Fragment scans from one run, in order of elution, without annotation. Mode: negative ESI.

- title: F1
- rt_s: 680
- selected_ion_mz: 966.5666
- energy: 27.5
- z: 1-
               M/Z relative abundance
-------------------------------------
          641.0263                  5
          545.2498                  5
          232.8664                  5
          112.9873                100
           91.9793                  9
           91.9733                 15

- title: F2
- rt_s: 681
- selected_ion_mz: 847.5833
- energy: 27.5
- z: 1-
               M/Z relative abundance
-------------------------------------
          167.2399                  6
          111.2254                  6
           91.9775                 20
           61.9883                100

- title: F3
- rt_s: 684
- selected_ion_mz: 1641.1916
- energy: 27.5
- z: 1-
               M/Z relative abundance
-------------------------------------
         1420.0250                 24
          796.5771                 22
          770.5711                 29
          688.3937                 22
          594.1927                 21
          424.6622                 20
          378.5271                 16
          313.3081                 18
          283.2649                 46
          280.2364                 24
          279.2323                100
          253.6277                 20
          124.7846                 11

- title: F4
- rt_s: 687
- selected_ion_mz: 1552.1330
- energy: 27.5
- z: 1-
               M/Z relative abundance
-------------------------------------
          767.5543                  9
          766.5444                 13
          480.3111                  8
          328.3618                  5
          314.3777                  5
          311.9594                  5
          310.9374                  5
          309.7738                  5
          304.2357                 31
          303.2329                100
          284.2674                 10
          283.2645                 40
          259.2437                  5
          191.3269                  4

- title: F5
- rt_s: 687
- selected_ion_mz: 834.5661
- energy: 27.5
               M/Z relative abundance
-------------------------------------
          766.5437                  3
          524.3370                  5
          480.3096                  6
          327.2335                 20
          303.2333                100
          284.2687                  5
          283.2665                 40
          282.2446                  4
          281.2379                  8
          280.2367                 12
          279.2332                  9
          259.2422                  7
          140.0131                  4
           91.9758                 11

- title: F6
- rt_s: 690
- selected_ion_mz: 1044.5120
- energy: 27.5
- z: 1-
               M/Z relative abundance
-------------------------------------
          828.5499                 13
          250.2915                 11
          190.9299                 21
          190.0096                 10
          146.9397                 39
          102.9500                 15
           91.9758                100
           90.8763                  8

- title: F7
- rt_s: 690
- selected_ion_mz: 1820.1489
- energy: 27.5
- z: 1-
               M/Z relative abundance
-------------------------------------
          511.2986                 96
          322.5344                100
          287.9784                 88
          236.9254                 92
          229.6193                 76
          229.0023                 78
          202.2172                 76
          194.3438                 84
          187.0242                 83
          141.5168                 56

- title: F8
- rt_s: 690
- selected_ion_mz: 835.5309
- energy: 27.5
               M/Z relative abundance
-------------------------------------
          328.2369                 20
          327.2335                 19
          304.2372                 50
          303.2339                100
          284.2677                 13
          283.2646                 30
          260.1858                 10
          198.2483                 11
          156.0316                 11
          109.9788                 11
           91.9738                 48

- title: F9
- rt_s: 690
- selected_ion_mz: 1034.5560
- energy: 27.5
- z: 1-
               M/Z relative abundance
-------------------------------------
          959.3544                  3
          322.1658                  3
          180.9743                  7
          155.1312                  3
          112.9871                100
          103.9511                  3
           91.9749                 25

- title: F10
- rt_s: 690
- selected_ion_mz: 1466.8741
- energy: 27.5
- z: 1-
               M/Z relative abundance
-------------------------------------
         1466.8633                 70
         1450.6116                 19
         1351.3491                 19
         1159.7754                 30
          650.4961                 22
          568.4116                 16
          464.6738                 19
          306.0834                100
          245.2762                 14
          240.2112                 16
          186.8057                 16
          158.0480                 21
          116.9725                 14
          101.0253                 16

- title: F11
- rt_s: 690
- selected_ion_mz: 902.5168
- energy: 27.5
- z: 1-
               M/Z relative abundance
-------------------------------------
          766.5372                 25
          646.4487                 12
          354.0956                 11
          303.2325                100
          283.2639                 37
          142.1603                 12
           96.9473                 10
           91.9743                 41

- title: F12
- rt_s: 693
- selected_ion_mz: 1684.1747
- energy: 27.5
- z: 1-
               M/Z relative abundance
-------------------------------------
         1600.3165                100
          899.8088                 83
          591.3025                 63
          474.8199                 62
          346.8289                 59
          305.7886                 59
          279.2337                 86
          207.7815                 66
          175.2334                 49
          155.7447                 45
          149.7865                 40
          136.2115                 39

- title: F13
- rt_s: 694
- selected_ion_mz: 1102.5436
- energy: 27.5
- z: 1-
               M/Z relative abundance
-------------------------------------
          987.4624                  6
          766.6309                  6
          444.1547                  6
          308.0185                  6
          306.1940                  5
          248.9600                 10
          181.1145                  6
          180.9739                 14
          140.9550                  5
          112.9872                100
           97.9638                  5
           91.9739                 21
           85.9255                  6

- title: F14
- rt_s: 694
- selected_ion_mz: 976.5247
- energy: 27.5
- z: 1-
               M/Z relative abundance
-------------------------------------
          548.9056                 29
          537.4099                 30
          466.0538                 26
          435.9092                 31
          395.8553                 30
          339.1226                 28
          310.7250                 31
          275.8161                 28
          210.7850                 26
          160.9913                 32
          146.9405                 32
          112.9870                 32
           91.9775                100
           86.8802                 25

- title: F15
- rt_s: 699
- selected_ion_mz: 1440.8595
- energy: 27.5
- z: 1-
               M/Z relative abundance
-------------------------------------
         1440.8594                 74
         1152.3893                 23
         1096.6434                 22
          983.8173                 25
          606.5833                 27
          541.7775                 25
          524.5001                 22
          306.0825                100
          164.9001                 23
          135.1806                 19
          134.1268                 20

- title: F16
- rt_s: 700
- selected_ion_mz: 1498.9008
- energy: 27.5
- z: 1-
               M/Z relative abundance
-------------------------------------
         1191.8115                 95
         1083.8807                 64
          715.5800                 67
          519.5672                 57
          420.4236                 59
          306.0826                100
          210.8168                 60
          209.1016                 64

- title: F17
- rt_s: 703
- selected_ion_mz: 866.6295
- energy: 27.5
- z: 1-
               M/Z relative abundance
-------------------------------------
          840.3541                  3
          806.6003                  4
          651.4161                  3
          533.1387                  3
          492.3474                 12
          479.9979                  4
          331.2643                100
          109.9730                  2
          107.1415                  3
           91.9758                 13

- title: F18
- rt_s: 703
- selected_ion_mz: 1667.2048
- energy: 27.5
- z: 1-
               M/Z relative abundance
-------------------------------------
         1559.8501                 26
         1413.4863                 25
         1296.0524                 23
          820.5754                 23
          510.6736                 20
          329.2479                100
          305.2490                 27
          283.2654                 71
          280.2357                 17
          279.2338                 93
          158.5393                 15
          153.9755                 14

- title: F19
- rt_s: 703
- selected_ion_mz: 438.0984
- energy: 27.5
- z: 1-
               M/Z relative abundance
-------------------------------------
          396.0301                  9
          338.3919                 11
           95.0718                 12
           91.9758                100

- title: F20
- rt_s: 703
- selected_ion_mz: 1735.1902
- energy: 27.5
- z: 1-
               M/Z relative abundance
-------------------------------------
         1598.9512                100
         1205.0236                 99
         1093.8209                 91
          779.7437                 89
          748.5250                 85
          703.9061                 86
          355.0063                 70
          143.4293                 54
          122.1564                 39

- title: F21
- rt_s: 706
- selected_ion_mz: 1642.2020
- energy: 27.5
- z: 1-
               M/Z relative abundance
-------------------------------------
         1628.2710                 27
          521.8972                 23
          439.6149                 21
          306.2556                 24
          305.2487                 86
          283.2644                 57
          280.2346                 25
          279.2335                100
          204.6805                 16
          179.2119                 17
          133.2325                 13
          126.9705                 11

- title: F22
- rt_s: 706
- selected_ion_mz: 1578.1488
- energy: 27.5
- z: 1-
               M/Z relative abundance
-------------------------------------
         1236.3196                 15
          701.0476                 13
          557.1698                 13
          467.2884                 13
          284.2689                 15
          283.2650                 30
          280.2362                 21
          279.2324                100
          262.9635                  9
          196.4717                  8
          166.1693                  7
          151.3092                  7

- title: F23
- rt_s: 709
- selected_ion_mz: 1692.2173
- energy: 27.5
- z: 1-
               M/Z relative abundance
-------------------------------------
          821.5968                 14
          820.5866                 20
          797.5983                 21
          796.5869                 21
          512.3152                  9
          508.3427                 14
          330.2519                  8
          329.2487                 63
          306.2526                 22
          305.2823                 11
          305.2486                100
          285.2593                  9
          284.2687                 12
          283.2646                 69

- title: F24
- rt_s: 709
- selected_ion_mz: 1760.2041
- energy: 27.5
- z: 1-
               M/Z relative abundance
-------------------------------------
         1001.9221                100
          687.9724                 92
          388.9706                 83
          324.5815                 73
          305.2493                 89
          282.7755                 71
          185.2491                 57
          162.8598                 60

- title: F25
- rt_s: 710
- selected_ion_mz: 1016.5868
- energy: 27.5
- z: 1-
               M/Z relative abundance
-------------------------------------
          825.8904                  6
          639.6639                  7
          578.0046                  6
          406.0454                  6
          316.8938                  6
          161.9759                  5
          160.1961                  5
          112.9871                100
           91.9765                 24
           82.9608                  5

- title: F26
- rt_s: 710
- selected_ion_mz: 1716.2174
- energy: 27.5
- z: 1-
               M/Z relative abundance
-------------------------------------
          778.4163                 28
          508.3517                 22
          385.9939                 19
          330.2531                 25
          329.2481                100
          283.2652                 58
          244.4615                 16
          225.8886                 16
          223.3750                 18
          216.0420                 13
          205.0956                 17
          201.5269                 14
          182.9760                 13
          156.5443                 11

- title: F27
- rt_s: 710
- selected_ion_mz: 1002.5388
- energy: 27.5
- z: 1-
               M/Z relative abundance
-------------------------------------
          604.0544                 10
          529.7355                 11
          402.9001                 14
          254.1749                 12
          252.8653                 10
          218.0889                 11
          146.9395                 17
          144.9853                 10
          122.1397                  9
          102.9503                 12
           91.9738                100

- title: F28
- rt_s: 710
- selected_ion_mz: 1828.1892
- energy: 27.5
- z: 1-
               M/Z relative abundance
-------------------------------------
          847.0636                100
          846.6183                 95
          353.8173                 71
          301.9833                 83
          245.6823                 69
          234.3772                 70
          218.7694                 71
          195.7268                 64

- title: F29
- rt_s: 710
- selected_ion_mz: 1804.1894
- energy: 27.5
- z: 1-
               M/Z relative abundance
-------------------------------------
         1661.6074                100
         1416.6370                 99
          796.7522                 83
          516.8576                 83
          361.4079                 61
          217.5031                 60
          169.5368                 45
          165.4167                 49
          130.6654                 40
          130.5179                 37
          128.4172                 41

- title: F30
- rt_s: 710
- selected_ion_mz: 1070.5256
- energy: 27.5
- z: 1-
               M/Z relative abundance
-------------------------------------
          623.5955                 24
          534.2855                 19
          334.2136                 17
          205.8269                 22
          146.9399                 28
           91.9748                100
           85.1206                 19

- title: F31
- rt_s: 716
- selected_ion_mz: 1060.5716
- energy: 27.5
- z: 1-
               M/Z relative abundance
-------------------------------------
          747.8063                  5
          673.0909                  5
          377.8387                  5
          369.1117                  5
          324.9028                  5
          122.8777                  4
          112.9871                100
          107.0730                  4
           91.9742                 20

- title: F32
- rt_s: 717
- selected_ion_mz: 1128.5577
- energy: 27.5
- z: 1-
               M/Z relative abundance
-------------------------------------
         1018.2765                 10
          680.3506                  9
          618.9801                  9
          248.9606                  9
          211.0974                 10
          181.1594                  9
          180.9743                 12
          112.9872                100
           91.9753                 15

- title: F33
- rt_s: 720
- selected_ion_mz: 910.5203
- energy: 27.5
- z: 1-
               M/Z relative abundance
-------------------------------------
          385.1815                 24
          327.2336                 29
          162.8106                 21
          160.8329                 22
           91.9768                100
           67.0100                 18

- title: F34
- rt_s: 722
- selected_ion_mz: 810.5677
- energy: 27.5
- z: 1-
               M/Z relative abundance
-------------------------------------
          790.5296                  6
          605.4951                  7
          466.5198                  6
          311.1360                  5
          303.2332                100
          279.2339                  9
          259.2420                  9
           91.9780                 11
           91.9722                 11

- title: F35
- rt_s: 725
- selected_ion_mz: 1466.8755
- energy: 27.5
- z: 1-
               M/Z relative abundance
-------------------------------------
         1466.8671                 94
         1159.7761                 40
          819.8048                 31
          393.6697                 28
          306.0824                100

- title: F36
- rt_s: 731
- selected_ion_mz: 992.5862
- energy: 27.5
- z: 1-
               M/Z relative abundance
-------------------------------------
          910.1686                  6
          290.3333                  5
          276.0421                  5
          215.9911                  5
          112.9873                100
          102.9794                  5
           91.9763                 22
           74.8908                  5

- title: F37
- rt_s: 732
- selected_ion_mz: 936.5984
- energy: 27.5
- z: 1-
               M/Z relative abundance
-------------------------------------
          832.0056                 15
          513.2455                 14
          232.8407                 16
          207.1293                 17
          112.9872                100
          112.1291                 14
          107.8463                 14
           91.9737                 56
           87.8780                 13
           70.9186                 13

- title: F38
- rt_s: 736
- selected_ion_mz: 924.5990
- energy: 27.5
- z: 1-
               M/Z relative abundance
-------------------------------------
          616.4390                  6
          340.2460                  6
          294.0343                  6
          179.2303                  5
          154.8100                  5
          147.9930                  5
          112.9872                100
           91.9780                 13
           91.9720                  9
           65.0511                  4

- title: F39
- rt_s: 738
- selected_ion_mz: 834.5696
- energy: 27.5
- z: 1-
               M/Z relative abundance
-------------------------------------
          566.9091                 22
          413.8306                 24
          329.2491                100
          285.2596                 25
          166.9051                 20
           91.9789                 41
           91.9728                 63
           82.8963                 19

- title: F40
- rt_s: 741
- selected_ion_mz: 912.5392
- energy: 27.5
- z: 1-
               M/Z relative abundance
-------------------------------------
          777.7636                  9
          776.5665                 21
          731.6062                  9
          730.3302                  9
          506.6827                  8
          466.3294                 10
          461.2371                  9
          380.7945                  8
          327.2316                 40
          283.2435                 14
          202.2160                  8
          112.9872                100
           91.9775                 32
           91.9714                 17

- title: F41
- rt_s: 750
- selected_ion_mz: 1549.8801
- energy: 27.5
               M/Z relative abundance
-------------------------------------
         1482.8956                 10
         1481.8940                100
         1480.8824                 20
         1174.7996                 19
         1173.8191                  9
         1010.7625                  8
          515.1089                  8
          356.9871                  6
          328.0645                 29
          307.0860                  9
          306.0831                 62
          303.2333                 10
          288.2463                  6
          158.0463                 12

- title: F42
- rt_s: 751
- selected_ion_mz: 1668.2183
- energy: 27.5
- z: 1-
               M/Z relative abundance
-------------------------------------
          953.3264                 18
          797.5886                 22
          584.3465                 16
          306.2515                 27
          305.2489                100
          283.2648                 43
          282.8012                 12
          280.1814                 14
          257.0955                 12
          182.9680                 14
          181.4743                 10
          143.4804                  9
          126.0903                  9

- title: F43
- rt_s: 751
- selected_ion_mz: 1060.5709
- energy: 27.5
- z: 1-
               M/Z relative abundance
-------------------------------------
          797.2733                  8
          394.9052                  7
          365.8175                  7
          253.1634                  6
          217.1179                  7
          180.9738                  7
          169.0280                  6
          112.9871                100
           91.9738                 29

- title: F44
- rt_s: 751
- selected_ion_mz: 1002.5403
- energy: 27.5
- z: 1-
               M/Z relative abundance
-------------------------------------
          792.7930                 45
          337.1873                 40
          153.8690                 44
          146.9395                 69
          140.9117                 45
          110.8891                 37
           91.9783                 60
           91.9725                100
           75.9068                 39

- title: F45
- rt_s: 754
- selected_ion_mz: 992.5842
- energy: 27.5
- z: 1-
               M/Z relative abundance
-------------------------------------
          879.7893                  4
          663.7338                  4
          584.0477                  3
          451.0427                  3
          305.2500                  4
          298.9273                  3
          229.2732                  3
          180.9739                  4
          148.8611                  3
          112.9872                100
           97.0896                  3
           91.9746                 14

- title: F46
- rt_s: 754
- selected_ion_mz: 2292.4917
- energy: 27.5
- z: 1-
               M/Z relative abundance
-------------------------------------
         1481.8879                 40
         1480.8923                100
         1450.1266                 18
         1350.0311                 18
         1330.1146                 16
         1166.1622                 17
          820.7627                 16
          820.5909                 16
          706.7905                 16
          528.7734                 12
          306.0837                 72
          283.1444                 13
          258.9775                 12
          158.0473                 10

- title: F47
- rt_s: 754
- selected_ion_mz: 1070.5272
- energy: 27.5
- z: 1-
               M/Z relative abundance
-------------------------------------
          602.2130                 30
          539.8234                 32
          269.0328                 28
          190.9298                 32
          189.1745                 26
          152.8219                 28
          146.9396                 72
           91.9789                 61
           91.9728                100

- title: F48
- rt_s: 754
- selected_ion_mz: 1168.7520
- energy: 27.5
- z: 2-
               M/Z relative abundance
-------------------------------------
         1912.0660                100
          818.9281                 59
          478.8985                 54
          334.9738                 51
          325.9783                 45
          321.8643                 44
          305.2484                 65
          286.8741                 46
          283.2673                 46
          190.4026                 47
          181.5183                 36

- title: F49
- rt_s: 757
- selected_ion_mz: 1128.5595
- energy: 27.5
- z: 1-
               M/Z relative abundance
-------------------------------------
          421.1605                  8
          418.8890                  9
          221.1797                  8
          180.9739                 10
          112.9871                100
           91.9794                 19
           91.9732                 38

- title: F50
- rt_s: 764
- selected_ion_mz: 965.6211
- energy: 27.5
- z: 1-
               M/Z relative abundance
-------------------------------------
          950.4464                 21
          112.9872                100
           91.9760                 87
           76.0547                 16

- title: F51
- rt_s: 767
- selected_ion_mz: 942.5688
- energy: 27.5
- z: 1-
               M/Z relative abundance
-------------------------------------
          726.4980                 11
          670.2825                  9
          127.1347                  9
          112.9871                100
           91.9782                 17
           91.9722                 17

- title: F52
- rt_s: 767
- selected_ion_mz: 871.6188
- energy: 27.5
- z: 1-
               M/Z relative abundance
-------------------------------------
          290.9889                 15
          112.9875                 90
          103.8681                 11
           91.9764                100

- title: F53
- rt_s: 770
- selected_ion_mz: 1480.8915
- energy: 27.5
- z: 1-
               M/Z relative abundance
-------------------------------------
         1480.8871                100
          330.7962                 63

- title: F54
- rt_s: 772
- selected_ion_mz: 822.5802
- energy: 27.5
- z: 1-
               M/Z relative abundance
-------------------------------------
          772.5816                  5
          508.3413                  5
          442.9339                  4
          283.2650                 26
          281.2742                  2
          281.2488                100
          234.8966                  4
          222.9506                  3
          162.2130                  3
          160.1757                  4
           91.9798                  8
           91.9736                 29

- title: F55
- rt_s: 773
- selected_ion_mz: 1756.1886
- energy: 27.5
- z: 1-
               M/Z relative abundance
-------------------------------------
         1717.5449                 96
         1049.2030                100
          743.3371                 84
          395.7065                 82
          386.9922                 75
          333.6700                 70
          281.2474                 65
          233.2724                 56
          180.9740                 56
          168.1451                 57
          167.0132                 51

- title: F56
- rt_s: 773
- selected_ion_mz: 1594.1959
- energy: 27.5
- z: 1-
               M/Z relative abundance
-------------------------------------
          772.5862                 51
          746.5754                 30
          600.7324                 14
          489.3885                 13
          457.1080                 15
          436.0369                 13
          296.0190                 13
          283.2644                 84
          281.2492                100
          255.2324                 63
          217.9744                 10
          136.5269                  8
          122.9299                  8
          118.7281                  8

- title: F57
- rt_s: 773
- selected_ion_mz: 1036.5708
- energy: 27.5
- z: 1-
               M/Z relative abundance
-------------------------------------
         1010.8495                  8
          945.7515                  7
          776.2694                  8
          553.0212                  7
          476.1961                  7
          405.3956                  7
          112.9871                100
           91.9775                 45
           91.9713                 12

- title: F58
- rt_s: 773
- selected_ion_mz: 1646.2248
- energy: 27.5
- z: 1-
               M/Z relative abundance
-------------------------------------
         1126.0559                 12
         1049.2673                 13
          797.6385                 25
          796.6481                 29
          772.5877                 13
          625.9311                 13
          513.4016                 11
          317.2380                 12
          309.2805                 23
          283.2646                 25
          281.2488                100
          257.7126                 10
          246.6178                 11
          168.0447                  9

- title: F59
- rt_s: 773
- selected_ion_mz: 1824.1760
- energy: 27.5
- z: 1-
               M/Z relative abundance
-------------------------------------
         1481.7571                 89
         1136.5345                100
          764.9385                 90
          605.0414                 79
          455.4908                 64
          296.4525                 54
          218.4655                 47
          153.5352                 48

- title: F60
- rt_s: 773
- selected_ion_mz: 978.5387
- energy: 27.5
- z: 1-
               M/Z relative abundance
-------------------------------------
          740.3676                 15
          532.7073                 13
          462.7810                 15
          265.2269                 13
          190.9299                 16
          146.9399                 93
          138.1006                 12
          102.9501                 27
           91.9792                 51
           91.9727                100
           85.1207                 11

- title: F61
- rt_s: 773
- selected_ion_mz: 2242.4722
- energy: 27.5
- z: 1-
               M/Z relative abundance
-------------------------------------
         1520.7766                 28
         1455.8811                 42
         1454.8593                100
         1337.9751                 22
          972.4244                 24
          507.2747                 21
          354.1338                 17
          306.0840                 65

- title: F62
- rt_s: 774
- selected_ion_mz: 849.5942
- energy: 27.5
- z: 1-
               M/Z relative abundance
-------------------------------------
          759.6594                  6
          710.0571                  6
          467.5735                  5
          313.8358                  6
          281.2461                  9
          195.8840                  6
           91.9759                 28
           61.9882                100

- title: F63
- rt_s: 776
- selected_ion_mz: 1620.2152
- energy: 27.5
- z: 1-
               M/Z relative abundance
-------------------------------------
          773.5911                 21
          772.5863                 24
          509.3437                  2
          508.3409                  6
          284.2676                  7
          283.2643                 33
          282.2518                 21
          281.2487                100
          224.0699                  1
          168.0437                  2

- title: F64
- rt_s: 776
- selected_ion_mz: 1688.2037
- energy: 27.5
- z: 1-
               M/Z relative abundance
-------------------------------------
         1473.6538                 17
          976.5486                 16
          785.2319                 18
          692.1855                 16
          397.3918                 16
          331.3516                 15
          327.7397                 13
          315.6564                 13
          283.2657                 30
          282.2527                 18
          281.2486                100
          231.5811                 13
          226.2424                 12
          175.5430                 12

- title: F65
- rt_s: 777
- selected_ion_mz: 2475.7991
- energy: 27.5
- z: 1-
               M/Z relative abundance
-------------------------------------
         1469.4912                 27
         1004.8801                 25
          772.5892                 45
          744.4799                 24
          729.9561                 23
          448.6361                 20
          336.3316                 20
          283.2654                 35
          281.2750                 17
          281.2489                100

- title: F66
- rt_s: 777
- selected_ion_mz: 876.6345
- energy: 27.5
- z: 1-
               M/Z relative abundance
-------------------------------------
          612.9794                  6
          402.0473                  6
          391.0664                  5
          281.2495                 22
          221.8453                  6
           91.9787                 10
           91.9729                 11
           89.0250                100

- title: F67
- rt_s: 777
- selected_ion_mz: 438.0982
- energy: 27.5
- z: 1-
               M/Z relative abundance
-------------------------------------
          169.2027                 44
          164.0610                 42
          115.1218                 40
           91.9783                100
           91.9723                100
           57.0284                 36

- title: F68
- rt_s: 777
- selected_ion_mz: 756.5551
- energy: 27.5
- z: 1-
               M/Z relative abundance
-------------------------------------
          542.1993                 13
          333.1680                 13
          297.2799                 16
          279.2329                100
          244.8617                 11
          178.8121                 10
          117.9525                 11
           91.9784                 16
           91.9726                 24

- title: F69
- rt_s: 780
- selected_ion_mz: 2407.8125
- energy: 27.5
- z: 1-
               M/Z relative abundance
-------------------------------------
         1984.6008                  4
         1727.1870                  5
         1359.5580                  5
         1253.9542                  4
         1130.5839                  4
         1010.1469                  5
          904.3737                  4
          773.5918                 10
          772.5865                 48
          508.3388                  7
          283.2642                 30
          282.2527                  8
          281.2489                100
          186.5258                  3

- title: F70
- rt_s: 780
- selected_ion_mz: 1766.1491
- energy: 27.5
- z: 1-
               M/Z relative abundance
-------------------------------------
         1652.1073                100
          811.5384                 79
          475.7928                 74
          377.2826                 82
          356.4523                 69
          343.2777                 74
          333.9978                 68
          196.0594                 48
          176.4461                 62
          173.9951                 50
          128.9099                 39

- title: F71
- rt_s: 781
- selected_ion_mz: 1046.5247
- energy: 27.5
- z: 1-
               M/Z relative abundance
-------------------------------------
          716.6913                 28
          562.7487                 26
          382.3069                 24
          222.7961                 26
          190.9291                 54
          165.9946                 25
          146.9398                 45
           91.9780                100
           91.9716                 58

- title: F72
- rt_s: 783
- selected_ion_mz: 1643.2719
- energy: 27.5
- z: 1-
               M/Z relative abundance
-------------------------------------
          796.6430                 87
          795.6403                100
          770.3568                  4
          369.6219                  3
          307.9068                  3
          283.2644                  6
          281.2486                 12
          228.2672                  3
          202.9590                  2
          190.3269                  2
          189.2704                  3
          168.0441                 12

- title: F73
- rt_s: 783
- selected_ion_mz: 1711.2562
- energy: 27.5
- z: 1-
               M/Z relative abundance
-------------------------------------
          796.6419                 65
          795.6434                100
          290.2589                 17
          284.4522                 17
          228.0526                 15
          206.8059                 15
          165.2064                 14
          155.1099                 13
          151.1823                 13

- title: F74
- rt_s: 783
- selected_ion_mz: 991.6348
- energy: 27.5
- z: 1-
               M/Z relative abundance
-------------------------------------
          832.4171                 12
          795.6440                 18
          717.2917                 13
          586.1978                 10
          508.3263                  9
          350.4333                  9
          263.2430                  9
          175.7890                 10
          112.9872                 96
          109.0144                 10
           91.9774                100
           91.9710                 22
           73.9977                  9

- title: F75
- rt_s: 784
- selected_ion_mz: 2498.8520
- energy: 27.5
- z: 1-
               M/Z relative abundance
-------------------------------------
         1329.3099                 48
         1211.0275                 45
          795.6378                100
          722.4028                 44
          471.4753                 36
          344.3464                 39
          281.2471                 29
          269.9463                 29
          265.6949                 28

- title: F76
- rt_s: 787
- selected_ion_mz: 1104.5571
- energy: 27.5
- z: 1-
               M/Z relative abundance
-------------------------------------
         1025.8081                  7
          811.8895                  6
          610.8652                  7
          501.1226                  6
          427.0438                  7
          362.8426                  7
          248.9620                  9
          180.9740                 18
          170.0014                  6
          157.0148                  6
          112.9871                100
           91.9754                 26

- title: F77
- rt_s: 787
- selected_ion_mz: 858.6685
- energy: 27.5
               M/Z relative abundance
-------------------------------------
          798.6469                 43
          531.8108                  5
          335.2953                  7
          309.2797                 50
          307.2637                 36
          306.2509                  7
          305.2493                  6
          283.2650                 12
          281.2487                100
          279.2330                 20
          204.9323                  5
          168.0440                 20
           91.9756                 22
           78.9596                  7

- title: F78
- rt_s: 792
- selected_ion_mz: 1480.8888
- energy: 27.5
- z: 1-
               M/Z relative abundance
-------------------------------------
         1480.8716                100
         1466.7262                 32
          913.2554                 26
          709.1919                 30
          685.9020                 26
          413.0680                 28
          306.0825                 91
          260.0050                 28
          202.0735                 28
          156.0115                 23
          149.1503                 24
          122.0006                 25

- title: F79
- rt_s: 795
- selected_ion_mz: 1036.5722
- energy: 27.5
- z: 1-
               M/Z relative abundance
-------------------------------------
          713.6575                  5
          180.9735                  6
          131.8574                  4
          112.9872                100
           91.9779                 12
           91.9715                  7

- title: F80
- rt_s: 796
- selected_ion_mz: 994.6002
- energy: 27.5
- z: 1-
               M/Z relative abundance
-------------------------------------
          491.8611                  8
          112.9873                100
           91.9731                 25
           69.0837                  7

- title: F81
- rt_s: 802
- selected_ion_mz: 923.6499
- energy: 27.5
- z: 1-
               M/Z relative abundance
-------------------------------------
          795.6346                 16
          112.9870                100
           91.9788                 29
           91.9726                 48

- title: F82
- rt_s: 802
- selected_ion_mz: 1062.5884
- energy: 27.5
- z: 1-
               M/Z relative abundance
-------------------------------------
          516.5560                  9
          514.6235                  9
          180.9741                 11
          127.0447                  8
          115.1109                  8
          112.9871                100
           91.9730                 25

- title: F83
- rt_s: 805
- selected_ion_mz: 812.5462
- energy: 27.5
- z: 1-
               M/Z relative abundance
-------------------------------------
          744.5590                  8
          626.3787                  7
          415.4437                  8
          283.2649                 39
          281.2483                100
          198.9572                  6
          132.9066                  6
           91.9781                 12
           91.9723                 11

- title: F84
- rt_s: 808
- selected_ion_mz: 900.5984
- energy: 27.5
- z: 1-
               M/Z relative abundance
-------------------------------------
          538.5953                  8
          511.5266                 10
          387.8671                  8
          240.8564                  7
          147.1347                  7
          112.9872                100
           91.9792                 14
           91.9730                 23
           71.0488                  6

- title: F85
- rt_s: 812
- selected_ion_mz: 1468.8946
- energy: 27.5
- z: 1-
               M/Z relative abundance
-------------------------------------
         1468.8754                 56
          546.8785                 24
          515.2793                 24
          433.7574                 23
          413.8025                 27
          317.3130                 22
          313.3517                 22
          306.0825                100
          303.8260                 22
          266.2300                 24
          202.2362                 24
          156.9291                 23
          133.1383                 22

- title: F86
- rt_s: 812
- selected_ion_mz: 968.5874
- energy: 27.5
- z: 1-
               M/Z relative abundance
-------------------------------------
          622.4760                 10
          301.2139                 10
          112.9872                100
           91.9779                 25
           91.9720                 19

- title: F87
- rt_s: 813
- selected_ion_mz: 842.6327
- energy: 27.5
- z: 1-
               M/Z relative abundance
-------------------------------------
          763.2023                 25
          695.6838                 27
          333.2775                 54
          305.2488                 90
          274.1268                 27
           91.9772                100
           91.9712                 41
           89.0090                 23
           88.0618                 22
           77.9551                 24

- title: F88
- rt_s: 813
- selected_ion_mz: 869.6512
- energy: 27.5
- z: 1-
               M/Z relative abundance
-------------------------------------
          550.2374                 10
          539.4551                  9
          372.9948                  9
          360.3004                 11
          359.2958                 13
          292.1432                  8
          192.8803                  9
          115.8445                  7
          114.9575                  8
           91.9779                 20
           91.9720                 18
           61.9882                100

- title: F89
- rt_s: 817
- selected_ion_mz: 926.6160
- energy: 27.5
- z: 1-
               M/Z relative abundance
-------------------------------------
          910.5861                  9
          896.2785                  8
          642.9949                  8
          595.9517                  8
          483.0002                  8
          149.8801                  8
          139.1156                  7
          112.9871                100
          110.8416                  6
          102.8488                  8
           91.9733                 28
           67.0021                  6

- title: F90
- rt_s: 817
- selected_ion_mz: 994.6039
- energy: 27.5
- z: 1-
               M/Z relative abundance
-------------------------------------
          845.2948                 12
          829.9628                 12
          652.7147                 10
          299.2112                  9
          112.9873                100
           91.9791                 15
           91.9732                 25

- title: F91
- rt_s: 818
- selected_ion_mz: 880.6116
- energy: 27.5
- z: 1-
               M/Z relative abundance
-------------------------------------
          379.7605                 18
          331.2625                 36
          311.2954                 42
          303.2326                100
          241.7308                 17
          138.0981                 18
           91.9754                 74
           85.8839                 16
           70.9638                 14

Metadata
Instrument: Thermo Q Exactive Orbitrap
Run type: pooled QC
Sample: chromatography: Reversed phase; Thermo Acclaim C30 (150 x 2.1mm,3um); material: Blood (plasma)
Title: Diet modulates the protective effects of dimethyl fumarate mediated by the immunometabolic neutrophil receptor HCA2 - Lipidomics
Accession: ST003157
